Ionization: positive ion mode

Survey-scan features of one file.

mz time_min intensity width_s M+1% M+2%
751.517 14.08 1.5e1 4 - -
137.970 14.08 1.2e1 8 - -
182.968 14.11 3.4e1 3 - -
284.909 14.11 1.8e1 5 - -
443.343 14.11 1.4e1 12 - -
313.923 14.11 1.2e1 4 - -
538.541 14.11 1.0e1 3 - -
115.970 14.12 2.8e1 5 - -
790.604 14.13 1.2e1 6 - -
146.986 14.13 1.2e1 4 - -
243.895 14.15 4.8e1 12 - -
279.240 14.15 4.4e1 3 - -
335.161 14.15 2.3e1 5 - -
337.154 14.15 1.6e1 5 - -
280.244 14.15 1.4e1 3 - -
337.282 14.15 1.2e1 5 - -
429.320 14.15 1.1e1 6 - -
186.985 14.16 4.7e1 14 - -
466.437 14.16 1.1e1 4 - -
839.500 14.17 2.8e1 5 - -
142.998 14.17 1.7e1 4 - -
140.999 14.18 4.5e1 40 - -
158.973 14.19 2.9e1 6 - -
291.903 14.20 9.3e0 5 - -
659.514 14.20 9.2e0 4 - -
580.590 14.21 1.0e1 4 - -
141.002 14.22 4.5e1 14 - -
895.424 14.22 1.5e1 3 - -
115.966 14.23 2.7e1 5 - -
614.494 14.23 1.6e1 5 - -
125.974 14.23 1.2e1 3 - -
549.420 14.24 1.2e1 8 - -
137.966 14.24 9.6e0 20 - -
154.975 14.25 1.5e1 3 - -
526.449 14.25 1.4e1 5 - -
141.963 14.26 3.3e1 13 - -
115.969 14.26 3.2e1 13 - -
241.889 14.26 2.3e1 5 22 -
245.886 14.26 2.2e1 8 - -
138.975 14.26 1.3e1 4 - -
337.281 14.26 9.5e0 7 - -
141.989 14.27 4.2e1 10 - -
165.989 14.27 1.4e1 5 - -
144.991 14.27 1.3e1 4 - -
384.201 14.28 1.2e1 4 - -
223.993 14.29 2.1e1 5 - -
245.891 14.30 2.3e1 4 - -
599.417 14.30 2.0e1 6 - -
101.510 14.30 1.4e1 6 - -
615.421 14.30 1.1e1 5 - -
839.512 14.31 2.1e1 8 - -
616.432 14.31 2.0e1 5 - -
417.253 14.31 1.1e1 4 - -
313.912 14.32 1.5e1 9 - -
580.593 14.33 1.0e1 4 - -
114.016 14.34 1.2e1 8 - -
510.497 14.34 1.2e1 4 - -
125.974 14.35 1.1e1 6 - -
841.531 14.35 1.0e1 5 - -
145.958 14.36 2.4e1 5 - -
478.425 14.36 1.3e1 2 - -
141.989 14.37 3.9e1 5 - -
186.985 14.38 3.1e1 6 - -
101.013 14.38 1.6e1 3 - -
156.994 14.38 1.4e1 7 - -
840.534 14.38 1.3e1 5 - -
408.375 14.38 1.2e1 4 - -
243.892 14.38 5.0e1 12 - -
117.964 14.38 1.5e1 9 - -
526.435 14.38 1.1e1 4 - -
492.456 14.39 1.2e1 8 - -
399.313 14.39 1.1e1 8 - -
562.542 14.39 1.1e1 6 - -
141.985 14.41 5.1e1 7 - -
536.530 14.42 1.1e1 7 - -
113.970 14.43 1.5e1 7 - -
622.638 14.43 1.2e1 4 - -
606.605 14.43 1.5e1 9 - -
538.539 14.44 1.6e1 4 - -
101.011 14.45 1.1e1 4 - -
101.014 14.46 1.0e1 12 - -
101.074 14.47 3.2e1 6 - -
284.920 14.47 2.5e1 10 - -
579.214 14.47 1.1e1 4 - -
582.593 14.47 9.1e0 5 - -
367.196 14.48 1.5e1 3 - -
592.588 14.48 1.3e1 8 - -
594.609 14.48 1.2e1 5 - -
618.593 14.48 1.0e1 4 - -
550.539 14.48 1.0e1 9 - -
716.196 14.49 1.0e1 5 - -
610.631 14.49 1.1e1 4 - -
588.558 14.49 1.0e1 5 - -
145.958 14.50 2.1e1 6 - -
897.442 14.50 1.1e1 5 - -
526.535 14.50 1.1e1 4 - -
480.466 14.51 1.5e1 2 - -
841.521 14.51 1.1e1 4 - -
467.277 14.52 2.5e1 3 - -
142.995 14.52 2.4e1 5 - -
245.888 14.52 2.4e1 4 - -
137.971 14.52 1.1e1 4 - -
987.551 14.52 1.1e1 4 - -
872.574 14.52 1.0e1 7 - -
1021.499 14.53 1.6e1 5 - -
399.316 14.53 1.4e1 4 - -
244.894 14.53 1.2e1 8 - -
494.483 14.53 1.1e1 3 - -
596.617 14.53 9.9e0 6 - -
241.891 14.54 2.0e1 4 - -
966.545 14.54 1.9e1 10 - -
272.107 14.54 1.8e1 4 - -
286.913 14.54 1.4e1 4 - -
156.998 14.54 1.2e1 4 - -
570.487 14.54 9.1e0 5 - -
113.969 14.54 1.7e1 7 - -
580.590 14.54 1.2e1 3 - -
619.101 14.54 9.1e0 6 - -
290.613 14.55 3.7e1 9 - -
144.987 14.55 2.0e1 11 - -
966.569 14.55 1.9e1 8 - -
271.601 14.55 1.5e1 8 - -
483.278 14.56 4.2e1 14 - -
639.129 14.56 3.0e1 3 - -
510.502 14.56 1.2e1 4 - -
1023.474 14.56 1.0e1 2 - -
578.195 14.57 2.5e1 7 - -
494.470 14.57 1.7e1 7 - -
480.471 14.57 1.6e1 5 - -
511.241 14.57 1.5e1 8 - -
524.518 14.57 1.2e1 8 - -
114.019 14.57 1.1e1 4 - -
141.982 14.58 4.7e1 5 - -
965.556 14.58 3.2e1 10 - -
186.988 14.58 3.2e1 9 - -
537.196 14.58 3.0e1 16 - -
590.575 14.58 1.6e1 3 - -
165.994 14.58 1.5e1 8 - -
269.104 14.58 1.5e1 6 - -
895.429 14.58 1.2e1 4 - -
536.196 14.59 2.7e1 5 - -
241.888 14.59 1.6e1 4 - -
594.597 14.59 1.1e1 6 - -
639.135 14.60 2.3e1 5 - -
302.984 14.60 2.0e1 3 - -
579.577 14.60 9.4e0 5 - -
271.101 14.60 4.1e1 16 - -
449.266 14.60 2.6e1 4 - -
685.135 14.60 1.9e1 6 - -
872.601 14.60 1.3e1 5 - -
101.507 14.60 1.0e1 3 - -
188.982 14.60 1.0e1 3 - -
145.963 14.61 2.4e1 6 - -
522.505 14.61 1.0e1 8 - -
114.016 14.62 1.1e1 12 - -
521.240 14.63 1.2e1 3 - -
606.610 14.64 1.7e1 9 - -
636.673 14.64 9.1e0 6 - -
552.564 14.65 1.6e1 7 - -
564.556 14.65 1.6e1 8 - -
580.589 14.65 1.3e1 3 - -
456.462 14.65 1.1e1 4 - -
144.985 14.65 1.7e1 3 - -
496.492 14.66 1.9e1 13 - -
408.358 14.68 1.0e1 4 - -
872.588 14.69 2.1e1 3 - -
482.478 14.69 2.1e1 4 - -
870.582 14.69 1.4e1 4 - -
313.914 14.69 1.2e1 2 - -
654.335 14.69 1.2e1 3 - -
115.966 14.70 1.8e1 5 - -
562.533 14.70 1.4e1 5 - -
357.268 14.70 1.3e1 3 - -
839.518 14.71 1.8e1 5 - -
662.649 14.71 1.5e1 3 - -
538.552 14.71 1.3e1 5 - -
364.345 14.71 1.0e1 4 - -
141.985 14.71 4.9e1 4 - -
245.885 14.71 2.4e1 6 - -
498.505 14.71 1.2e1 6 - -
548.523 14.72 1.5e1 8 - -
512.524 14.72 1.2e1 5 - -
158.974 14.73 1.7e1 6 - -
165.993 14.74 1.8e1 4 - -
616.588 14.74 1.2e1 2 - -
578.571 14.76 2.0e1 8 - -
494.481 14.76 1.8e1 5 - -
548.541 14.76 1.5e1 4 - -
607.611 14.76 1.0e1 5 - -
186.983 14.76 3.6e1 5 - -
138.976 14.76 1.4e1 3 - -
282.922 14.76 1.1e1 5 - -
520.498 14.77 1.8e1 4 - -
602.576 14.77 1.4e1 4 - -
576.553 14.77 1.3e1 4 - -
113.524 14.77 1.0e1 4 - -
101.076 14.78 2.9e1 5 - -
630.595 14.78 1.1e1 4 - -
141.989 14.79 4.1e1 9 - -
522.520 14.79 2.1e1 6 - -
